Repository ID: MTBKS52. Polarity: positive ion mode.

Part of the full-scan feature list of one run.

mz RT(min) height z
223.996 11.26 9.1e0 -
243.891 11.26 7.8e0 -
527.250 11.26 3.7e1 -
497.318 11.26 2.4e1 -
507.283 11.27 4.2e1 -
558.184 11.27 3.2e1 -
240.107 11.27 1.9e1 -
185.993 11.28 8.6e0 -
566.189 11.28 7.1e0 -
467.146 11.29 1.4e1 -
102.096 11.29 1.3e1 -
982.549 11.30 3.5e1 1
128.959 11.30 2.7e1 -
182.990 11.30 1.8e1 -
201.012 11.30 1.5e1 -
101.078 11.30 1.3e1 -
702.385 11.30 1.1e1 -
334.254 11.31 5.1e1 -
113.970 11.31 4.4e1 -
560.398 11.31 2.8e1 -
563.195 11.31 2.7e1 -
559.185 11.31 2.6e1 -
143.967 11.31 2.2e1 -
259.213 11.31 1.9e1 -
955.586 11.31 1.1e1 -
489.261 11.31 4.1e1 -
111.524 11.31 2.6e1 -
261.226 11.31 2.2e1 -
336.270 11.32 5.5e1 -
184.990 11.32 2.2e1 -
201.019 11.32 1.6e1 -
100.014 11.32 1.0e1 -
985.580 11.33 1.1e1 -
528.239 11.33 1.1e1 -
497.326 11.34 2.5e1 -
288.137 11.35 8.1e0 -
1026.607 11.36 1.3e1 -
159.968 11.37 1.2e1 -
547.776 11.37 1.0e1 -
145.957 11.37 9.1e0 -
637.210 11.38 2.1e1 -
481.305 11.38 1.6e1 -
533.369 11.38 9.1e0 -
243.893 11.38 8.1e0 -
113.967 11.39 3.8e1 -
412.223 11.39 3.6e1 -
158.965 11.39 3.3e1 -
288.639 11.39 3.0e1 -
619.266 11.39 2.4e1 -
469.241 11.40 5.7e1 -
111.523 11.40 1.9e1 -
548.315 11.40 1.7e1 -
984.584 11.40 1.2e1 -
401.293 11.40 8.1e0 -
635.215 11.41 5.3e1 -
600.161 11.41 7.1e0 -
460.288 11.42 2.9e1 -
287.641 11.42 2.6e1 -
997.616 11.42 2.0e1 -
128.956 11.42 1.8e1 -
522.526 11.42 1.7e1 -
300.988 11.42 9.1e0 -
112.968 11.42 7.1e0 -
633.216 11.42 3.3e1 -
113.019 11.42 1.4e1 -
548.812 11.42 8.4e0 -
1056.656 11.42 8.3e0 -
182.982 11.43 3.2e1 -
527.243 11.43 1.8e1 -
102.096 11.43 1.5e1 -
145.970 11.43 1.0e1 -
530.257 11.43 9.0e0 -
569.242 11.44 1.7e1 -
278.636 11.44 1.3e1 -
112.968 11.44 7.1e0 -
545.799 11.45 1.2e1 -
287.634 11.46 2.4e1 -
112.520 11.46 1.6e1 -
558.170 11.46 1.3e1 -
110.022 11.47 2.8e1 -
515.343 11.47 1.5e1 -
562.276 11.48 1.2e1 -
115.970 11.48 1.9e1 -
508.290 11.48 1.7e1 -
619.273 11.49 3.5e1 -
598.318 11.49 2.4e1 -
186.969 11.49 1.6e1 -
1026.570 11.49 9.1e0 -
532.358 11.50 4.1e1 -
139.994 11.50 2.7e1 -
243.213 11.51 1.3e1 -
543.788 11.51 8.1e0 -
546.800 11.51 8.1e0 -
412.225 11.52 2.3e1 -
366.379 11.52 1.6e1 -
101.074 11.53 1.1e1 -
357.274 11.53 7.1e0 -
261.225 11.53 4.1e1 -
139.989 11.53 3.5e1 -
538.327 11.53 3.0e1 -
